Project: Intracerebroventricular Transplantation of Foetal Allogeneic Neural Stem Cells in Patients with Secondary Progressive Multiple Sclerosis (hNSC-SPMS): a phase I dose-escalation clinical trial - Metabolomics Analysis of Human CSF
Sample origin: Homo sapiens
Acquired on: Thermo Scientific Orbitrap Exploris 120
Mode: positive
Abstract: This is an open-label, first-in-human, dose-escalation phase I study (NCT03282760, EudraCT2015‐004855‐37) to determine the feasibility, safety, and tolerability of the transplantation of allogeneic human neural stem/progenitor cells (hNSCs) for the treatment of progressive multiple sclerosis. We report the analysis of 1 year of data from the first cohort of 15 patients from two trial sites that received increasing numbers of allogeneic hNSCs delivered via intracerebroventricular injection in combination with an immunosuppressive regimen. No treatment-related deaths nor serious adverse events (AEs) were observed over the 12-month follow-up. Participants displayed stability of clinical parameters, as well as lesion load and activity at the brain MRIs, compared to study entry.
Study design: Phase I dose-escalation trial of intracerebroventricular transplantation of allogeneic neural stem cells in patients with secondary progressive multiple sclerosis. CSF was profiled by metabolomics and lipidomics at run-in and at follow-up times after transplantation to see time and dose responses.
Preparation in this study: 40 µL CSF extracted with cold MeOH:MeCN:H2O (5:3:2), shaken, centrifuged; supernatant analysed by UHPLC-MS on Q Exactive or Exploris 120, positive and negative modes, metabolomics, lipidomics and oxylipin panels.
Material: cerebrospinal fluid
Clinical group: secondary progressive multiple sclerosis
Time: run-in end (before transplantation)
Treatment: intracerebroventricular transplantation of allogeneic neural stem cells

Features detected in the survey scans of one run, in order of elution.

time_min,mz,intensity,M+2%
4.52,373.1047,7.7e4,-
4.52,112.5197,5.5e4,-
4.52,87.5056,5.1e4,-
4.52,73.0465,4.5e4,-
4.52,267.2319,5.3e4,-
4.53,115.0172,4.5e4,-
4.53,217.0032,4.5e4,-
4.54,357.0670,4.9e4,-
4.54,98.0162,8.8e4,-
4.55,90.5071,3.7e5,-
4.55,101.0117,5.2e4,-
4.55,170.0811,4.8e4,-
4.55,195.1227,4.4e4,-
4.55,105.0164,5.1e4,-
4.56,195.1380,4.5e4,-
4.57,119.0295,1.2e5,-
4.57,113.0295,5.5e4,-
4.58,503.1079,5.3e4,-
4.58,101.0110,4.9e4,-
4.60,90.5071,3.4e5,-
4.61,115.0504,5.5e4,-
4.61,116.5243,5.2e4,-
4.61,101.0114,5.6e4,-
4.61,112.5196,4.9e4,-
4.62,365.1936,5.0e4,-
4.62,467.1245,4.8e4,-
4.62,431.0682,4.4e4,-
4.62,115.0173,5.5e4,-
4.63,98.0161,8.7e4,-
4.63,90.5070,3.3e5,-
4.63,172.0968,4.6e4,-
4.63,156.0421,4.4e4,-
4.65,68.9935,6.8e5,-
4.65,98.0158,8.8e4,-
4.65,101.0112,5.8e4,-
4.65,197.1536,5.1e4,-
4.65,329.2687,5.0e4,-
4.65,195.1227,4.5e4,-
4.65,193.1587,4.7e4,-
4.65,373.0808,4.5e4,-
4.65,90.5070,2.6e5,-
4.66,165.0910,4.4e4,-
4.66,240.2404,4.4e4,-
4.67,74.0601,5.3e4,-
4.67,219.2107,4.8e4,-
4.67,225.1485,4.6e4,-
4.67,98.0161,9.8e4,-
4.67,113.0295,5.5e4,-
4.68,215.1642,5.2e4,-
4.68,119.0295,1.2e5,-
4.68,181.1223,4.9e4,-
4.69,241.1799,5.3e4,-
4.69,111.5302,5.5e4,-
4.69,90.5070,3.3e5,-
4.70,101.0600,7.6e4,-
4.70,101.0117,6.9e4,-
4.70,71.0291,5.0e4,-
4.70,78.5002,4.9e4,-
4.71,113.0295,7.1e4,-
4.71,88.0044,4.4e4,-
4.72,87.5057,6.6e4,-
4.73,348.3109,4.8e4,-
4.74,71.0290,4.8e4,-
4.75,90.5071,2.9e5,-
4.75,101.0115,4.7e4,-
4.75,85.0285,4.6e4,-
4.76,112.5196,5.0e4,-
4.76,101.0114,4.7e4,-
4.77,195.1227,5.5e4,-
4.77,184.4854,4.5e4,-
4.78,119.0295,1.3e5,-
4.78,98.0157,8.8e4,-
4.78,90.5071,3.4e5,-
4.78,110.5416,5.1e4,-
4.78,197.1536,4.6e4,-
4.78,109.5155,4.4e4,-
4.79,298.0862,4.4e4,-
4.79,112.5196,4.4e4,-
4.79,113.0295,6.5e4,-
4.80,74.0601,4.7e4,-
4.81,229.1435,4.4e4,-
4.81,101.0111,5.4e4,-
4.82,215.1642,4.7e4,-
4.83,98.0162,8.2e4,-
4.83,88.0232,5.5e4,-
4.83,119.0294,1.1e5,-
4.83,143.9590,6.8e4,-
4.83,87.5049,5.8e4,-
4.84,101.0600,8.1e4,-
4.84,509.1893,5.8e4,-
4.85,73.0465,6.4e4,-
4.85,90.5071,3.0e5,-
4.86,225.1485,4.7e4,-
4.87,296.5380,4.7e4,-
4.87,98.0158,6.0e4,-
4.87,300.0613,4.5e4,-
4.88,119.0294,1.1e5,-
4.88,101.0116,5.7e4,-
4.88,133.0496,4.6e4,-
4.89,171.1016,6.7e4,-
4.89,111.5302,4.5e4,-
4.90,90.5070,2.8e5,-
4.91,746.1551,4.7e4,-
4.92,125.0962,4.5e4,-
4.92,116.5243,4.4e4,-
4.92,90.5070,3.3e5,-
4.92,71.0291,6.7e4,-
4.92,101.0198,6.4e4,-
4.95,90.5070,2.9e5,-
4.97,90.5071,2.8e5,-
